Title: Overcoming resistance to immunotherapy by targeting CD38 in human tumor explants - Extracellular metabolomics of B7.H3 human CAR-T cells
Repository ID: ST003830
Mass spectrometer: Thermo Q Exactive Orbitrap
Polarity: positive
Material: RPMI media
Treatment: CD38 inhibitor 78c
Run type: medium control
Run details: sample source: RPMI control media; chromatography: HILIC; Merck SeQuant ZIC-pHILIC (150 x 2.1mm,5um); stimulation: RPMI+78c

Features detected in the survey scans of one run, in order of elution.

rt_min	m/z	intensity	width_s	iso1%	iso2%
8.36	171.064	4.2e5	13	-	-
8.36	230.102	3.9e5	10	-	-
8.36	325.016	3.8e5	12	-	-
8.36	577.085	3.3e5	7	-	-
8.38	499.108	7.3e5	9	-	-
8.38	387.019	5.8e5	13	-	-
8.38	359.148	3.8e5	10	-	-
8.40	291.640	3.2e6	47	-	-
8.40	309.042	3.1e6	13	-	-
8.40	440.157	2.5e6	13	21	-
8.40	395.133	2.5e6	8	13	-
8.40	123.040	1.1e6	63	-	-
8.40	697.995	8.8e5	21	30	-
8.40	308.046	8.5e5	13	-	-
8.40	296.098	7.9e5	18	-	-
8.40	408.060	7.6e5	13	-	-
8.40	394.137	7.4e5	9	-	-
8.40	251.039	7.0e5	13	-	-
8.40	407.064	4.8e5	12	-	-
8.40	855.640	3.9e5	20	-	-
8.40	498.111	3.7e5	9	-	-
8.40	538.198	3.5e5	7	-	-
8.40	376.085	3.2e5	40	-	-
8.42	287.060	3.2e6	12	-	-
8.42	373.151	1.1e6	9	-	-
8.42	303.090	9.6e5	13	-	-
8.42	286.064	8.7e5	12	-	-
8.42	300.645	7.9e5	31	-	-
8.42	494.152	6.3e5	9	-	-
8.42	382.064	5.8e5	12	-	-
8.42	163.072	5.8e5	10	-	-
8.42	390.178	4.9e5	9	-	-
8.42	354.103	3.9e5	31	-	-
8.42	384.167	3.9e5	12	-	-
8.42	411.107	3.8e5	7	-	-
8.42	233.028	3.6e5	12	-	-
8.42	493.156	3.5e5	9	-	-
8.44	279.119	1.5e6	15	-	-
8.44	225.048	1.4e6	8	-	-
8.44	213.087	9.6e5	16	-	-
